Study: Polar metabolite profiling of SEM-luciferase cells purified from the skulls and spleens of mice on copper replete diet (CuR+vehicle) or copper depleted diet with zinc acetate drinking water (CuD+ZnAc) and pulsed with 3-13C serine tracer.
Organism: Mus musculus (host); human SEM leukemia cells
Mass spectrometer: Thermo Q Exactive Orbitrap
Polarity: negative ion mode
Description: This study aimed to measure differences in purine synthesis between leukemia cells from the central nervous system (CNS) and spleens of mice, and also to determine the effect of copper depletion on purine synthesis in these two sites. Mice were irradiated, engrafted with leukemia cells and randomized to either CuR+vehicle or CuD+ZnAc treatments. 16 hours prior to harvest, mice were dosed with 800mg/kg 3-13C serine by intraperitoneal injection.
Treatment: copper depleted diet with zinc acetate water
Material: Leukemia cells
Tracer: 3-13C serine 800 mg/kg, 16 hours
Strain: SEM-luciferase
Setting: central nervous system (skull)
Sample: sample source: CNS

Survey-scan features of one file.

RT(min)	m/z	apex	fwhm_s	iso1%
9.13	229.012	5.3e5	17	-
9.13	98.490	5.1e5	14	-
9.13	143.108	4.0e5	81	-
9.13	546.100	3.5e5	15	-
9.13	393.068	3.4e5	17	-
9.13	366.971	3.2e5	11	-
9.13	202.036	3.2e5	11	-
9.13	303.975	2.8e5	15	-
9.15	218.031	3.2e6	52	-
9.15	127.999	1.6e6	53	-
9.15	213.002	1.4e6	31	-
9.15	249.062	1.2e6	20	-
9.15	389.035	9.6e5	20	-
9.15	130.051	6.8e5	21	-
9.15	385.017	6.6e5	11	-
9.15	495.081	5.8e5	24	-
9.15	149.046	4.3e5	63	-
9.15	477.070	4.0e5	20	-
9.15	260.993	3.5e5	9	-
9.17	152.989	2.2e6	112	-
9.17	110.991	2.1e6	86	-
9.17	187.098	4.0e5	37	-
9.17	313.165	3.5e5	14	-
9.17	187.062	3.0e5	20	-
9.17	345.045	2.7e5	11	-
9.17	228.964	2.5e5	8	-
9.19	381.045	1.5e6	16	-
9.19	248.078	4.3e5	11	-
9.19	387.068	3.8e5	17	-
9.19	311.063	3.5e5	33	-
9.19	196.011	2.8e5	14	-
9.21	173.497	8.4e5	9	-
9.21	219.051	6.9e5	15	-
9.21	529.084	5.4e5	14	-
9.21	511.076	5.3e5	15	-
9.21	210.983	3.8e5	31	-
9.21	135.045	3.5e5	9	-
9.21	230.959	3.0e5	17	-
9.21	113.036	2.8e5	10	-
9.21	259.023	2.7e5	6	-
9.23	487.101	2.7e6	10	17
9.23	337.056	2.3e6	13	14
9.23	348.002	2.3e6	13	-
9.23	186.953	1.1e6	16	-
9.23	679.132	8.0e5	10	-
9.23	407.045	4.8e5	21	-
9.23	265.148	4.6e5	22	-
9.23	232.946	4.0e5	14	-
9.23	319.032	3.9e5	20	-
9.23	164.981	3.5e5	20	-
9.23	294.180	3.4e5	10	-
9.23	196.062	3.2e5	21	-
9.23	235.046	2.5e5	15	-
9.25	499.062	8.0e5	15	-
9.25	347.004	7.8e5	11	-
9.25	207.051	6.1e5	38	-
9.25	156.031	5.3e5	60	-
9.25	268.086	4.5e5	18	-
9.25	418.045	4.5e5	31	-
9.25	378.086	3.6e5	10	-
9.25	436.055	3.2e5	29	-
9.25	112.041	3.1e5	22	-
9.25	170.995	2.8e5	9	-
9.25	568.131	2.8e5	14	-
9.27	164.057	1.9e6	24	-
9.27	191.011	1.2e6	13	-
9.27	362.043	4.5e5	24	-
9.27	345.011	3.9e5	10	-
9.27	129.056	2.5e5	13	-
9.27	237.125	2.1e5	13	-
9.29	147.024	1.1e6	14	-
9.29	423.079	5.2e5	37	-
9.29	183.013	3.8e5	37	-
9.29	392.097	3.6e5	15	-
9.29	394.042	2.7e5	10	-
9.31	515.057	2.5e6	14	23
9.31	116.983	7.3e5	45	-
9.31	410.961	3.8e5	17	-
9.31	344.033	3.6e5	17	-
9.31	280.023	3.4e5	13	-
9.31	194.028	2.9e5	14	-
9.31	395.029	2.4e5	11	-
9.33	265.057	1.9e6	18	-
9.33	533.067	1.3e6	13	21
9.33	236.998	5.8e5	21	-
9.33	207.030	5.2e5	64	-
9.33	210.029	4.3e5	13	-
9.33	421.004	4.0e5	18	-
9.33	412.052	4.0e5	15	-
9.33	128.980	3.0e5	25	-
9.33	298.157	2.9e5	22	-
9.34	112.988	2.9e6	26	-
9.34	466.003	2.1e6	20	33
9.34	130.999	1.8e6	29	-
9.34	73.030	1.3e6	21	-
9.34	190.036	1.2e6	65	-
9.34	129.014	8.4e5	8	-
9.34	313.045	7.7e5	14	-
9.34	853.057	7.3e5	8	-
9.34	100.988	5.6e5	45	-
9.34	219.035	4.4e5	15	-
9.34	167.989	3.9e5	54	-
9.34	225.041	3.6e5	28	-
9.34	231.956	2.7e5	21	-
9.34	115.077	2.4e5	18	-
9.36	290.968	1.9e6	11	-
9.36	365.054	1.3e6	20	-
9.36	448.006	9.6e5	10	-
9.36	586.994	8.4e5	26	32
9.36	191.028	8.0e5	18	-
9.36	538.083	6.5e5	21	-
9.36	596.030	5.8e5	13	-
9.36	301.019	5.1e5	17	-
9.36	233.031	4.0e5	39	-
9.36	226.182	4.0e5	39	-
9.36	291.009	3.0e5	18	-
9.36	189.005	2.5e5	15	-
9.38	423.041	3.1e6	21	-
9.38	210.034	2.9e6	21	-
9.38	441.051	1.3e6	20	-
9.38	487.022	4.2e5	20	-
9.38	563.071	4.2e5	26	-
9.38	135.045	3.9e5	24	-
9.38	233.007	3.9e5	16	-
9.38	439.014	3.8e5	15	-
9.38	124.994	3.5e5	31	-
9.38	659.035	3.5e5	13	-
9.38	429.032	3.4e5	15	-
9.38	115.040	3.4e5	13	-
9.38	91.717	3.3e5	39	-
9.38	147.078	3.3e5	25	-
9.38	263.041	3.3e5	11	-
9.38	223.492	2.7e5	5	-
9.38	187.061	2.3e5	8	-
9.40	147.024	1.5e6	15	-
9.40	275.041	1.2e6	47	-
9.40	129.015	1.2e6	22	-
9.40	640.021	1.1e6	14	49
9.40	258.039	8.8e5	15	-
9.40	566.115	8.8e5	21	-
9.40	251.018	8.0e5	22	-
9.40	86.001	7.8e5	22	-
9.40	584.125	7.3e5	20	-
9.40	312.938	6.1e5	17	-
9.40	129.026	5.7e5	9	-
9.40	135.051	5.5e5	23	-
9.40	583.061	5.5e5	17	-
9.40	617.033	4.5e5	13	-
9.40	319.049	4.1e5	22	-
9.40	293.013	3.5e5	10	-
9.40	190.949	3.4e5	24	-
9.40	444.017	3.1e5	5	-
9.40	281.249	2.4e5	8	-
9.42	119.035	2.1e6	33	-
9.42	447.992	1.6e6	18	46
9.42	820.087	7.0e5	13	-
9.42	86.033	6.7e5	18	-
9.42	299.039	5.7e5	22	-
9.42	341.063	3.8e5	21	-
9.42	461.025	3.7e5	10	-
9.44	152.981	3.1e6	26	-
9.44	217.016	1.3e6	34	-
9.44	166.044	1.1e6	24	-
9.44	193.036	8.5e5	47	-
9.44	211.035	7.1e5	22	-
9.44	253.050	4.8e5	9	-
9.44	405.068	4.0e5	18	-
9.44	317.050	3.2e5	20	-
9.44	283.008	3.1e5	14	-
9.44	260.993	3.1e5	11	-
9.44	503.196	3.0e5	14	-
9.44	517.213	3.0e5	14	-
9.44	96.993	2.9e5	8	-
9.46	425.004	3.5e6	16	-
9.46	343.029	1.9e6	21	-
9.46	443.015	1.5e6	18	-
9.46	281.028	1.2e6	17	-
9.46	502.981	7.3e5	13	-
9.46	658.032	6.9e5	14	-
9.46	273.039	6.9e5	14	-
9.46	541.087	4.9e5	15	-
9.46	377.017	4.7e5	24	-
9.46	335.044	3.7e5	29	-
9.46	232.498	3.0e5	11	-
9.46	468.001	3.0e5	14	-
9.46	173.026	3.0e5	17	-
9.46	306.067	2.6e5	12	-
9.48	613.144	2.3e6	13	-
9.48	361.040	1.4e6	21	-
9.48	347.060	1.3e6	18	-
9.48	361.019	9.7e5	8	-
9.48	628.059	8.3e5	14	-
9.48	140.035	7.4e5	62	-
9.48	599.021	7.1e5	15	-
9.48	505.065	5.5e5	50	-
9.48	168.991	4.8e5	13	-
9.48	494.048	4.8e5	9	-
9.48	87.012	3.3e5	10	-
9.48	191.091	3.2e5	25	-
9.48	364.057	2.8e5	10	-
